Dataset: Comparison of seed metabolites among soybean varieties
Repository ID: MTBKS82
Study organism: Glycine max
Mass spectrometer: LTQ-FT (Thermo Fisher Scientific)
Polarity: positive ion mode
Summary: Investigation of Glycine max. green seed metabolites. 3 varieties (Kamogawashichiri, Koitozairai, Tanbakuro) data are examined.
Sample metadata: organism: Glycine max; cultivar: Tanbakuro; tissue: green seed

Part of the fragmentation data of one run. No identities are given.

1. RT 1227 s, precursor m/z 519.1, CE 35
271.1 999
272.1 128

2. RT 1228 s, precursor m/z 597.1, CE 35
175.2 84
181.1 84
207.1 999
372.9 40
399.2 37
578.9 108

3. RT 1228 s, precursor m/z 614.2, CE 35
181.1 58
207.2 999
372.7 52
398.4 62
399.2 104
450.5 51
579.0 73
594.3 143
595.9 67
596.7 541

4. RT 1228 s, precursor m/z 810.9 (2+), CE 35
666.1 200
680.1 520
681.0 136
722.7 152
736.6 999
737.5 238
788.2 157
1164.6 175
1165.6 128
1221.6 81

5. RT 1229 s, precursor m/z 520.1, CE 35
271.1 999
272.2 135

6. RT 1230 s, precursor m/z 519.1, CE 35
271.1 999
272.2 139

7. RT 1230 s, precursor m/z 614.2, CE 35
207.2 999
397.3 103
398.9 92
439.1 62
450.3 133
579.1 171
594.2 107
595.2 141
596.4 299
597.3 94

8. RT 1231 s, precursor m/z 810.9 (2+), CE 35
666.1 163
680.0 514
681.0 117
723.0 113
736.6 999
737.6 181
788.2 146
1065.6 94
1164.7 180
1165.6 102

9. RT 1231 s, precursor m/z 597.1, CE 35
175.4 38
207.1 999
373.2 52
451.1 42
543.6 37
548.7 30
561.1 39
578.7 64
580.3 42

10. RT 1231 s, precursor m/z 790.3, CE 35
434.2 999
435.3 129

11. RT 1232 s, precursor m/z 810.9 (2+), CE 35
665.9 186
680.1 834
681.1 200
722.7 257
736.4 944
737.2 999
788.1 237
1164.5 287
1165.6 194
1221.6 154

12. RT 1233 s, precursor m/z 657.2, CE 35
203.3 228
207.1 215
275.4 250
303.1 472
321.1 558
339.0 591
357.2 999
408.0 232
491.4 324
641.2 250

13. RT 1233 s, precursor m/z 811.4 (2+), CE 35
666.1 169
679.8 344
680.7 363
722.6 188
736.6 999
737.6 195
787.8 99
788.6 102
1164.6 202
1165.6 143

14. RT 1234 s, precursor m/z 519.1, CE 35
271.1 999
272.2 155

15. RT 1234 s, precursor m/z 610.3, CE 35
195.2 154
365.3 114
368.3 119
396.5 114
397.3 999
398.3 240
436.2 148
448.3 941
449.2 262
577.3 237

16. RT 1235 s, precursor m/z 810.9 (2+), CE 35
666.1 186
680.1 634
681.1 96
722.6 140
736.6 999
737.6 191
788.2 148
1065.6 90
1164.6 187
1165.6 97

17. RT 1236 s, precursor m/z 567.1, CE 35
177.1 999
181.2 341
271.1 117
355.1 115
369.0 143
373.2 137
433.1 252
434.0 461
435.2 95
549.0 364

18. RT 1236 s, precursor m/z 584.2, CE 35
177.2 428
181.1 108
207.1 153
369.1 122
373.0 170
390.6 58
548.6 130
549.3 153
565.3 60
566.6 999

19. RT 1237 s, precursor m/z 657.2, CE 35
333.2 505
356.4 321
369.0 444
372.8 322
443.3 458
459.0 999
567.3 324
620.7 922
621.8 671
639.2 545

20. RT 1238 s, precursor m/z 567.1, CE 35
177.1 651
181.1 206
271.1 260
272.2 217
372.6 88
373.2 103
433.1 771
434.1 999
435.2 154
549.3 120

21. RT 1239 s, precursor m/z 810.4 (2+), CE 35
666.2 181
680.0 859
681.0 191
722.6 155
736.4 999
737.0 827
788.2 248
1065.4 152
1164.6 181
1165.7 192

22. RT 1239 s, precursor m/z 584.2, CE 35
177.1 752
181.0 187
207.2 186
368.9 147
372.8 423
531.0 133
548.9 509
565.4 156
566.3 518
566.9 999

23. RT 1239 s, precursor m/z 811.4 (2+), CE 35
666.6 180
680.1 861
681.1 169
722.7 195
736.4 847
737.1 999
788.3 264
1164.6 272
1165.6 168
1221.7 171

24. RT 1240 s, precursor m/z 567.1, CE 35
177.1 317
181.2 92
271.1 287
272.2 200
403.1 133
404.3 75
433.1 999
434.1 843
435.2 218
549.0 90

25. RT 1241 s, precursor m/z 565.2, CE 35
271.1 359
272.2 50
403.0 67
433.1 999
434.1 113

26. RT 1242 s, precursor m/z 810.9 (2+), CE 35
666.1 144
680.1 564
681.1 108
722.4 89
736.6 999
737.5 110
788.2 138
1065.4 86
1164.6 181
1165.6 117

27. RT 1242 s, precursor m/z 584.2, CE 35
177.2 887
181.1 148
207.3 324
369.2 202
372.8 333
509.7 71
549.0 284
566.3 575
566.9 999
573.5 88

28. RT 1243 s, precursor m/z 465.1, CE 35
303.1 999
304.1 45

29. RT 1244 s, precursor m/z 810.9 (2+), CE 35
665.9 107
680.1 665
681.1 135
722.6 150
736.6 999
737.6 168
788.1 171
1164.6 193
1165.6 115
1221.6 121

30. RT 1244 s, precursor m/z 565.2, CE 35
271.1 345
272.2 38
403.1 74
433.0 999
434.1 119

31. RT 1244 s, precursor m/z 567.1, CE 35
177.1 457
181.1 114
271.2 209
272.3 213
403.1 125
404.5 118
433.2 748
434.2 999
435.2 266
549.3 108

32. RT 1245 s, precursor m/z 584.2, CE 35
177.1 314
181.0 102
207.1 332
369.2 116
373.0 160
524.9 131
530.9 141
549.2 151
565.6 119
566.6 999

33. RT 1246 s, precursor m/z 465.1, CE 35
303.1 999
304.1 51

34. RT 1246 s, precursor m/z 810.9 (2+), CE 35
665.9 146
680.1 968
681.1 224
722.7 230
736.4 999
737.1 892
788.1 231
1164.5 270
1165.6 246
1221.7 153

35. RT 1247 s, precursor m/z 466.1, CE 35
303.1 999
304.1 127

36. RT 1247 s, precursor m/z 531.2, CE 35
189.3 66
207.2 400
225.2 31
282.2 52
476.6 37
477.3 103
495.3 65
513.0 999

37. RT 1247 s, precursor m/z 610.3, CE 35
195.1 140
365.2 113
368.2 122
397.3 999
398.3 240
436.2 136
448.3 985
449.3 243
461.3 140
577.3 255

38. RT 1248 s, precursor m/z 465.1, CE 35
303.1 999
304.1 44

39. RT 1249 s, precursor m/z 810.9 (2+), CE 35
665.9 127
679.8 397
680.5 298
722.7 183
736.6 999
737.6 164
788.0 169
1065.6 86
1164.6 163
1165.6 100

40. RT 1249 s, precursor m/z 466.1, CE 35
303.1 999
304.1 153

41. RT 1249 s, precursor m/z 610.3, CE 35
195.2 203
365.2 159
368.3 111
396.6 98
397.3 999
398.2 213
436.2 107
448.2 937
449.3 290
577.4 253

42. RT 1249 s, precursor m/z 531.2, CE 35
189.2 145
207.1 945
225.3 133
289.3 136
448.7 137
464.7 151
477.2 174
494.8 178
512.3 414
513.2 999

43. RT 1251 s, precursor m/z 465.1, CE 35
303.1 999
304.2 44

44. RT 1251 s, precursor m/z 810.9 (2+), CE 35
666.1 286
680.1 921
681.1 141
722.6 187
736.4 952
737.1 999
787.9 187
788.8 182
1164.5 257
1165.5 185

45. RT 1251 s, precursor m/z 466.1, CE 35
303.1 999
304.2 143

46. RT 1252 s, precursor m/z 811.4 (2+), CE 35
666.2 170
680.1 486
681.1 111
722.7 151
736.7 999
737.6 201
788.2 163
1164.6 180
1165.6 99
1221.6 77

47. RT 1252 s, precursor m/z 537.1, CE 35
177.1 999
287.2 41
325.0 44
342.9 95
369.1 67
501.2 123
518.6 60
519.2 349

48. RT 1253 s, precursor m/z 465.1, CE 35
303.1 999
304.2 41

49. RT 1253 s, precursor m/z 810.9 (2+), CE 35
665.8 116
679.9 342
680.6 321
722.7 205
736.6 999
737.5 169
788.2 139
1065.6 98
1164.6 224
1165.6 167

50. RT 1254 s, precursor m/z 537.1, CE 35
177.2 999
287.2 42
325.2 48
343.1 87
369.0 100
501.3 83
519.1 347

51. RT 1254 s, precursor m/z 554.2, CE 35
177.2 637
324.2 45
343.0 139
368.6 49
501.2 116
518.5 250
519.4 143
535.2 77
536.1 297
536.8 999

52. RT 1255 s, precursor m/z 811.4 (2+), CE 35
666.1 131
679.8 307
680.5 317
722.7 126
736.6 999
737.6 193
788.2 161
1065.5 93
1164.6 162
1165.6 105

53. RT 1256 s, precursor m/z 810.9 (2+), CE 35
666.1 214
679.9 313
680.6 319
722.7 180
736.6 999
737.6 164
788.7 97
1164.6 175
1165.6 113
1221.6 87

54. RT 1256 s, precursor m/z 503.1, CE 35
255.1 999
256.1 106

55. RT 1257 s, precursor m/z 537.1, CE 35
177.1 999
287.2 121
325.1 49
343.0 84
369.0 47
501.2 128
518.9 239

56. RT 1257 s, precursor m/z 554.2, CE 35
177.2 909
324.4 89
343.2 83
369.1 111
501.0 79
517.5 82
519.1 179
534.9 58
535.8 159
536.6 999

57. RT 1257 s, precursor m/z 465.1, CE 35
303.2 999
304.2 63

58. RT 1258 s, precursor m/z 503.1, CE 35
255.2 999
256.2 111

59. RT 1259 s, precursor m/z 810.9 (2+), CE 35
665.9 109
666.6 112
679.8 310
680.6 296
722.7 153
736.6 999
737.6 213
787.9 120
1164.6 184
1165.6 104

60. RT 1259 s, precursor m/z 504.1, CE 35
255.1 999
256.2 137

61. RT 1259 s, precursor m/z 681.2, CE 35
271.2 52
287.1 637
433.1 48
519.1 40
535.0 999
536.0 38

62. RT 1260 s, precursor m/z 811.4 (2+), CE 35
666.1 167
680.1 533
681.0 117
722.6 164
736.7 999
737.6 232
788.1 188
1164.5 209
1165.6 125
1221.6 110

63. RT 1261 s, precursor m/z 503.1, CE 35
255.2 999
256.2 115

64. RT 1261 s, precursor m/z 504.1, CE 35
255.2 999
256.1 164

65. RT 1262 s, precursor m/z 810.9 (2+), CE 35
666.1 173
680.1 639
681.1 139
722.6 137
736.7 999
737.5 203
788.0 115
1164.6 190
1165.7 115
1221.5 88

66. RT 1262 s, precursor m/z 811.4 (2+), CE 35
666.5 118
679.8 464
680.6 518
722.6 224
736.4 876
737.1 999
788.1 298
1065.5 123
1164.6 314
1165.6 137

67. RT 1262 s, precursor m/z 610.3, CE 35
195.1 207
365.2 101
396.4 96
397.3 992
398.2 264
436.2 127
448.2 999
449.3 241
577.3 257
578.3 106

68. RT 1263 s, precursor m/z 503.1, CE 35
255.1 999
256.1 127

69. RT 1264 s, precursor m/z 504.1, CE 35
255.1 999
256.2 162

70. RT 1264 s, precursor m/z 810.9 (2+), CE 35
666.2 185
680.1 528
681.0 133
722.7 160
736.7 999
737.7 140
788.2 175
1164.7 173
1165.7 101
1221.6 85

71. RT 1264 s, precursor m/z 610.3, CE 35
195.2 140
365.3 116
368.2 97
397.2 999
398.3 230
436.4 105
448.2 881
449.3 225
577.4 225
578.4 71

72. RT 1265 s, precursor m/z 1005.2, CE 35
367.2 71
503.1 999
745.1 88
767.0 108
800.3 99
809.3 39
811.1 54
878.7 213

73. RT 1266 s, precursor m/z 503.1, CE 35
255.1 999
256.2 120

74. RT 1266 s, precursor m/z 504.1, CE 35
255.1 999
256.1 151

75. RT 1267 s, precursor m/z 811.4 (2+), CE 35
666.1 202
679.9 627
680.5 540
722.7 247
736.4 999
737.0 799
788.1 320
793.5 199
1164.6 290
1165.6 180

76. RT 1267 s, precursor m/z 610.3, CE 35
195.2 148
236.3 71
365.3 89
368.3 85
397.2 978
398.3 246
436.3 110
448.3 999
449.3 218
577.3 200

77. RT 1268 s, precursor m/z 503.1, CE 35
255.1 999
256.2 156

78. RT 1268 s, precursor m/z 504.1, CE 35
255.2 999
256.2 144

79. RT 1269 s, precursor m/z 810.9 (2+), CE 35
666.6 95
679.8 352
680.6 297
722.6 136
736.6 999
737.6 167
787.9 100
793.3 92
1164.6 185
1165.6 92

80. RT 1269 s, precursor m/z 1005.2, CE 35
503.2 999

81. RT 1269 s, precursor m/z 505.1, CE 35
255.2 999
256.2 201

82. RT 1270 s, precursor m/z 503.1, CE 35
255.1 999
256.2 135

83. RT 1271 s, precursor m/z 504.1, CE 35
255.1 999
256.1 155

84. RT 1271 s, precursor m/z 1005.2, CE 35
503.2 999

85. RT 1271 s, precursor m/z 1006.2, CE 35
503.1 999
504.1 50

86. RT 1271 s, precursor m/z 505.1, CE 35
255.2 999
256.2 191

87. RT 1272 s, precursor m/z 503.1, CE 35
255.1 999
256.2 129

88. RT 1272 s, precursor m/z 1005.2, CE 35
503.1 999

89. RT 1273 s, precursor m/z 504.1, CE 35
255.1 999
256.1 156

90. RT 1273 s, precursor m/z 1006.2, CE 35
503.1 999
504.1 52

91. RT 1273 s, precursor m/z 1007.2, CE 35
503.1 999
504.2 285

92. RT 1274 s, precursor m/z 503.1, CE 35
255.1 999
256.1 130

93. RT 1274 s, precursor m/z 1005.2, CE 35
503.1 999

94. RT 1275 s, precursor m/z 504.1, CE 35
255.1 999
256.1 169

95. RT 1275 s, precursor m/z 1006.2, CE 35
503.1 999
504.2 56

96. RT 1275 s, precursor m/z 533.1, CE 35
285.1 999
286.2 134

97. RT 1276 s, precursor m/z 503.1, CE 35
255.1 999
256.1 143

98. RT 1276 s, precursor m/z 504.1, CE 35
255.2 999
256.1 145

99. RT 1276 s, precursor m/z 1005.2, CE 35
503.2 999

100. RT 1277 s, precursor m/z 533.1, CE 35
285.1 999
286.2 144
